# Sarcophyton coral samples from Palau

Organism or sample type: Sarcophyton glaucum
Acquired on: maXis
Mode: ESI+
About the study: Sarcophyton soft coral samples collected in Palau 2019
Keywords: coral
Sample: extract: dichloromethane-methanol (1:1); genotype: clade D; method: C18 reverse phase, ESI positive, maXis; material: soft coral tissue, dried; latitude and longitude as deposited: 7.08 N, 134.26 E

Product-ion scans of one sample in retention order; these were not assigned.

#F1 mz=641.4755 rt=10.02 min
m/z	264.2533	280.2489	383.2111	385.2264	387.2413	500.4799	502.4941	503.4970	518.4911	520.5070	581.4531	638.5363	639.4594	641.4751
Abund	13	5	5	11	3	4	17	4	6	18	12	9	27	100

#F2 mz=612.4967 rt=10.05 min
m/z	95.0520	109.0706	165.0654	177.0669	282.2636	325.2021	354.1978	355.2133	357.1923	359.2121	609.4365	609.6782	610.4381	612.4966
Abund	1	1	1	1	2	2	2	3	2	1	7	2	2	100

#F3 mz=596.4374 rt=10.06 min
m/z	339.1824	341.1999	593.4182	596.4359
Abund	3	2	2	100

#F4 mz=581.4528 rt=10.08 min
m/z	107.0535	133.0723	145.0740	147.0900	159.0911	173.1086	211.1277	267.1948	284.2227	285.2080	325.2016	326.2060	579.4374	581.4526
Abund	16	6	5	7	9	7	6	16	7	7	100	23	8	69

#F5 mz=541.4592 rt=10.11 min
m/z	105.0370	107.0535	119.0547	133.0713	145.0742	147.0901	159.0909	165.0668	171.0930	173.1098	185.1100	211.1283	267.1953	285.2053
Abund	33	38	37	36	54	66	100	40	49	37	34	49	73	61

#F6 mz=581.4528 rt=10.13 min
m/z	107.0534	119.0552	121.0711	133.0723	145.0733	147.0894	159.0913	173.1095	211.1269	267.1940	325.2016	326.2046	579.4367	581.4517
Abund	18	3	3	6	4	5	8	5	4	6	100	25	23	54

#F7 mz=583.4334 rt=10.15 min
m/z	107.0534	119.0556	133.0727	147.0898	157.0750	159.0915	173.1085	267.1952	284.2212	325.2024	326.2053	580.4393	581.4510	583.4329
Abund	5	2	3	2	2	3	2	3	2	43	11	17	46	100

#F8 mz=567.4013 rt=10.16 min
m/z	147.0916	187.0142	188.0174	205.0274	282.2656	286.2233	309.1699	311.1828	313.2007	315.1829	403.3457	564.4266	564.6439	565.4210
Abund	5	100	13	5	5	7	6	6	8	3	16	4	4	74

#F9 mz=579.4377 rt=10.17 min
m/z	107.0532	147.0898	159.0895	173.1102	185.1107	267.1949	323.1865	325.2018	326.2048	327.2183	576.4100	576.4921	577.4230	579.4368
Abund	2	1	1	1	1	3	3	24	5	2	2	2	3	100

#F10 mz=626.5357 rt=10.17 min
m/z	84.9924	99.0106	297.1909	311.2090	367.2130	369.1948	371.2089	541.0086	623.0321	623.4576	624.0331	624.4698	624.5201	626.5351
Abund	15	5	8	7	5	8	6	5	33	14	15	13	28	100

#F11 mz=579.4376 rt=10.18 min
m/z	107.0532	133.0722	147.0893	157.0752	159.0913	211.1281	267.1960	323.1854	325.2013	326.2067	327.2166	576.4948	577.4240	579.4368
Abund	1	1	2	1	2	2	3	3	14	2	3	1	3	100

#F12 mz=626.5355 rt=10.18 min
m/z	84.9931	297.1906	311.2060	369.1949	369.2272	371.2094	541.0056	558.4830	623.0331	623.4626	624.0328	624.4612	624.5209	626.5353
Abund	14	8	8	5	4	4	5	10	34	15	14	8	29	100

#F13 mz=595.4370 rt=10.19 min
m/z	309.2048	310.2147	325.2052	339.1834	341.1968	343.2127	369.2308	499.3711	537.4212	581.4154	592.4105	592.6735	593.4509	595.4362
Abund	5	3	2	11	7	4	3	12	2	3	4	2	17	100

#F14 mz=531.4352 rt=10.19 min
m/z	95.0515	105.0377	109.0692	250.2360	262.2358	273.1711	280.2489	295.1786	378.3137	528.4042	528.4713	529.4213	529.4745	531.4349
Abund	1	1	2	3	31	1	5	1	1	6	2	24	3	100

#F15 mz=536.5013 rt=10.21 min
m/z	94.0307	250.2361	256.2477	262.2371	263.2403	264.2454	280.2490	281.2518	518.4903	533.4517	534.4544
Abund	2	9	4	100	22	2	20	4	3	4	3

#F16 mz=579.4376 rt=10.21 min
m/z	107.0522	121.0711	147.0889	262.2366	267.1945	275.1837	321.1708	323.1864	325.2019	326.2025	327.2181	328.2205	577.4239	579.4370
Abund	3	3	3	5	3	5	6	12	32	5	47	8	13	100

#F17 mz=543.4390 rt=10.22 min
m/z	149.0695	165.0663	166.0695	175.0882	177.0671	189.0685	189.1046	191.0848	203.0859	205.1010	217.1035	231.1190	259.1526	287.1862
Abund	15	100	11	9	12	10	8	15	19	19	12	18	11	19

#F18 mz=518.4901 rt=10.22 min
m/z	250.2365	256.2474	262.2367	263.2408	264.2459	280.2494	281.2511	518.4951
Abund	8	5	100	20	2	20	4	2

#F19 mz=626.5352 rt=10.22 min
m/z	84.9927	99.0111	339.2397	371.2080	541.0036	558.4844	559.4898	560.4902	623.0341	623.4634	624.0363	624.4667	624.5232	626.5356
Abund	13	7	5	13	5	100	36	6	37	30	9	19	19	85

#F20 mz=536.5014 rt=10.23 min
m/z	94.0306	250.2361	256.2457	262.2368	263.2401	280.2485	281.2524	518.4894
Abund	3	8	4	100	20	17	4	3

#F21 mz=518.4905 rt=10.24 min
m/z	94.0321	119.0556	133.0738	250.2353	256.2483	262.2369	263.2408	280.2498	281.2505	515.3458	515.4187
Abund	3	3	3	13	4	100	23	20	5	2	2

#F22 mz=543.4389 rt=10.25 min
m/z	149.0694	165.0661	166.0695	177.0665	189.0692	191.0849	203.0850	205.1023	217.1035	231.1195	259.1538	269.1745	287.1874	541.4257
Abund	15	100	11	8	10	10	18	22	10	16	10	8	18	12

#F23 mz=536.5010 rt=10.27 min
m/z	109.0712	133.0718	168.0378	250.2374	262.2367	263.2402	264.2515	280.2497	281.1365	281.2532	282.2645	518.4877	533.4511	534.4539
Abund	5	5	3	7	100	17	5	18	3	3	9	3	28	16

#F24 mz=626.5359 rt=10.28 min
m/z	84.9926	99.0110	297.1923	323.1862	341.1996	368.2511	369.2373	541.0078	558.4813	623.0314	623.4648	624.0369	624.4985	626.5372
Abund	22	8	7	9	5	11	7	6	8	49	37	12	40	100

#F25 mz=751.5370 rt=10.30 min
m/z	184.0511	239.2189	311.2428	313.2589	361.2643	495.2912	496.2885	497.3038	498.3084	581.4523	614.5090	748.5432	749.5594	751.5374
Abund	1	1	1	1	2	6	2	13	3	1	1	1	1	100

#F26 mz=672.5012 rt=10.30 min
m/z	159.0919	218.1340	352.2499	353.2549	383.3579	416.2531	417.2560	418.2520	608.5031	609.5031	669.4903	670.4730	670.5521	672.5003
Abund	5	5	46	12	6	79	22	5	23	14	20	10	27	100

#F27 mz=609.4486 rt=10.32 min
m/z	121.0717	147.0902	159.0912	341.1997	351.1801	353.1990	354.2028	355.2112	357.2277	581.4150	606.4448	607.4305	607.4724	609.4483
Abund	1	1	1	3	2	22	5	2	1	1	1	2	2	100

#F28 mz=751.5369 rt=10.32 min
m/z	184.0528	313.2577	361.2636	392.2861	495.2899	496.2943	497.3044	498.3035	579.4362	581.4467	582.4536	749.5372	749.5688	751.5351
Abund	2	2	4	2	12	3	18	4	2	8	5	3	3	100

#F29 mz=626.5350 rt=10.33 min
m/z	84.9920	99.0106	297.1912	311.2097	323.1835	341.1990	367.2143	541.0128	623.0322	623.4657	624.0333	624.4659	624.5180	626.5338
Abund	13	10	8	8	8	9	12	6	47	24	15	13	15	100

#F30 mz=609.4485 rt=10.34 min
m/z	133.0726	159.0909	351.1811	353.1987	354.2025	355.2069	549.4224	607.4371	609.4485
Abund	1	1	1	20	5	1	1	1	100

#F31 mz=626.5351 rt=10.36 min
m/z	84.9922	99.0109	144.0753	297.1904	311.2079	323.1876	341.2008	541.0007	623.0302	623.4689	624.0278	624.4651	624.5136	626.5332
Abund	12	10	4	4	8	9	6	4	31	17	10	8	13	100

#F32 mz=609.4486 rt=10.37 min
m/z	133.0712	147.0917	159.0916	225.1443	351.1824	353.1987	354.2010	355.2057	549.4244	607.4325	609.4485
Abund	1	1	1	1	1	25	5	2	2	6	100

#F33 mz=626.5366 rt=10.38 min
m/z	84.9924	99.0103	311.2089	312.2091	323.1850	367.2147	371.2120	563.4432	623.0330	623.4635	624.0341	624.4740	624.5122	626.5359
Abund	13	13	12	5	6	6	5	6	36	21	11	14	18	100

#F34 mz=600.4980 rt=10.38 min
m/z	145.0741	159.0895	173.1082	185.1121	199.1256	211.1270	267.1942	285.2046	310.2130	341.1968	343.2105	513.4211	597.4507	598.4572
Abund	10	17	11	11	9	10	26	13	14	19	26	9	100	61

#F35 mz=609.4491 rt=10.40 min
m/z	121.0696	133.0732	145.0737	159.0927	173.1082	183.0916	199.1270	225.1454	341.1973	351.1839	353.1982	354.2000	607.4337	609.4488
Abund	2	2	2	3	2	2	2	4	3	4	32	8	17	100

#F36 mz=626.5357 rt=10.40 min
m/z	84.9932	99.0115	144.0746	307.1894	311.2083	323.1860	563.4421	564.4416	623.0316	623.4657	624.0339	624.4673	624.5168	626.5359
Abund	7	10	5	5	9	7	7	5	22	20	7	11	15	100

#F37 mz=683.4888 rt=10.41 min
m/z	339.2218	367.2154	383.2466	399.2428	400.2480	421.2827	427.2402	428.2467	517.3860	623.4653	680.5271	680.5828	681.5079	683.4911
Abund	5	10	5	27	10	5	37	7	6	8	6	5	29	100

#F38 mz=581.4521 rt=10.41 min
m/z	107.0539	121.0699	276.2149	282.2706	323.1839	325.2014	326.2051	327.1808	327.2187	329.2305	578.4260	578.5138	579.4374	581.4521
Abund	3	2	2	2	12	19	4	3	5	3	3	2	100	74

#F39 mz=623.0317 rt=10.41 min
m/z	84.9928	323.1863	367.2154	393.9613	455.9813	475.9908	477.9858	540.0037	558.0149	563.4415	619.5273	620.5281	621.4461	623.0314
Abund	25	16	13	19	13	18	26	78	24	19	14	18	17	100

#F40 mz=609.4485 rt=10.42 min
m/z	107.0535	133.0720	145.0742	159.0920	171.0925	225.1445	243.1568	253.1774	325.2028	341.1987	353.1991	354.2018	607.4355	609.4490
Abund	3	2	3	4	3	3	2	2	2	5	34	8	10	100

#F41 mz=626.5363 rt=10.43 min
m/z	84.9931	99.0110	297.1936	311.2098	323.1859	341.1951	563.4410	564.4458	623.0320	623.4628	624.0378	624.4701	624.5190	626.5359
Abund	18	5	6	11	8	4	10	6	13	27	4	15	15	100

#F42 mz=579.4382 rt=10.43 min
m/z	119.0561	147.0900	149.0699	149.1045	175.1232	262.2365	320.2454	321.1701	323.1870	325.2020	326.2027	576.4667	577.4219	579.4370
Abund	3	4	3	3	3	3	3	5	8	24	5	7	60	100

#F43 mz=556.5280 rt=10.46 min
m/z	109.0702	133.0722	254.2673	266.2671	267.2713	272.2422	284.2811	285.2856	302.2895	520.5042	521.5082	538.5173	539.5231	540.5254
Abund	5	5	8	51	12	15	67	10	4	16	5	100	38	6

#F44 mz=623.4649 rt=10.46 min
m/z	84.9930	311.2077	339.1825	367.2156	393.9629	455.9808	475.9893	477.9831	540.0041	558.0179	563.4409	620.5286	621.4481	623.4637
Abund	25	22	23	15	12	14	10	27	85	24	15	30	38	100

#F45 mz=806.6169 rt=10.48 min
m/z	184.0517	496.3195	803.6253	804.6243	806.6158
Abund	1	1	1	1	100

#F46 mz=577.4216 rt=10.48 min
m/z	321.1690	323.1869	325.2022	575.4131	575.4620	577.4212
Abund	1	1	1	1	1	100

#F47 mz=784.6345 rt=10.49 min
m/z	259.2267	276.2533	277.2571	294.2654	328.3095	329.3124	424.3713	586.5547	587.5582	588.5646	604.5647	605.5689	766.6251	767.6265
Abund	17	100	22	11	20	4	16	30	17	9	16	7	8	6

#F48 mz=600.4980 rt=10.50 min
m/z	135.0883	145.0749	147.0897	163.0506	177.0673	191.0845	211.1284	225.1443	253.1783	281.1749	299.1861	343.2139	597.4493	598.4790
Abund	25	22	32	100	75	22	23	24	58	53	74	31	30	27

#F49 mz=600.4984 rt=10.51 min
m/z	145.0753	147.0892	163.0508	171.0930	177.0669	191.0840	197.1119	225.1443	253.1779	281.1732	299.1860	343.2134	597.4539	598.4803
Abund	24	37	100	21	83	22	25	26	47	48	55	28	31	34

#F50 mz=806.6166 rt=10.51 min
m/z	184.0516	333.1511	376.3125	419.2456	499.3391	577.4201	738.5754	739.5764	740.5768	803.5378	803.6130	804.6174	806.6166
Abund	1	1	1	1	1	1	4	2	1	1	2	1	100

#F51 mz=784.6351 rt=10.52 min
m/z	259.2253	276.2528	277.2558	294.2667	328.3085	424.3727	586.5527	587.5583	588.5749	604.5657	605.5690	766.6202	767.6302	784.6436
Abund	13	100	20	9	11	17	26	13	8	16	9	13	7	7

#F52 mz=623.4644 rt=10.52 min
m/z	84.9926	99.0110	311.2094	367.2139	368.2211	393.9643	455.9843	477.9850	540.0030	558.0143	563.4401	620.5289	621.4494	623.4645
Abund	12	10	10	18	8	7	10	14	46	13	8	19	7	100

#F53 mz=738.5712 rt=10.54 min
m/z	315.1802	358.2986	359.3061	407.2769	408.2805	482.3242	483.3276	484.3225	614.5505	615.5538	616.5587	663.5245	664.5325	738.5718
Abund	5	20	5	2	3	25	9	3	37	14	4	3	5	100

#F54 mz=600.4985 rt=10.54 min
m/z	147.0883	159.0898	163.0519	173.1091	177.0660	179.1208	199.1271	303.2198	343.2116	429.3280	541.4557	553.4161	597.4626	598.4637
Abund	34	25	29	25	43	31	27	37	84	41	32	48	100	78

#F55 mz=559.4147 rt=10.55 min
m/z	95.0511	121.0731	123.0864	147.0903	243.1597	275.1819	302.2696	303.1801	303.2728	304.1853	307.1927	308.1953	557.4186	557.4543
Abund	7	8	9	13	7	7	14	100	8	28	10	8	11	40

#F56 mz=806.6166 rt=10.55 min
m/z	184.0537	383.3567	482.3275	499.3355	614.5502	615.5511	737.5788	738.5727	739.5791	740.5778	741.5828	803.6146	804.5877	806.6166
Abund	4	2	3	6	4	2	2	20	11	5	5	9	6	100

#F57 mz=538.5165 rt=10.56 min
m/z	252.2521	253.2553	256.2460	264.2527	265.2560	282.2643	283.2676	520.5073	536.6100
Abund	11	2	2	100	20	16	4	3	4

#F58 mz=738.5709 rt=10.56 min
m/z	315.1790	316.1855	333.1915	358.2967	407.2749	408.2839	482.3206	483.3278	614.5474	615.5489	663.5194	735.4957	735.5886	738.5701
Abund	17	3	8	23	4	5	29	8	39	18	5	5	4	100

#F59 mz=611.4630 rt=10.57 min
m/z	237.0958	325.2017	340.3108	353.1969	355.2146	356.2177	357.2278	358.2340	545.4608	592.6019	608.6723	609.4763	609.6738	611.4647
Abund	2	2	2	2	25	5	6	2	2	1	4	10	2	100

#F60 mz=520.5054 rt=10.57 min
m/z	252.2515	264.2524	265.2566	282.2643	283.2675	518.4493	520.5056
Abund	10	100	16	18	3	3	2
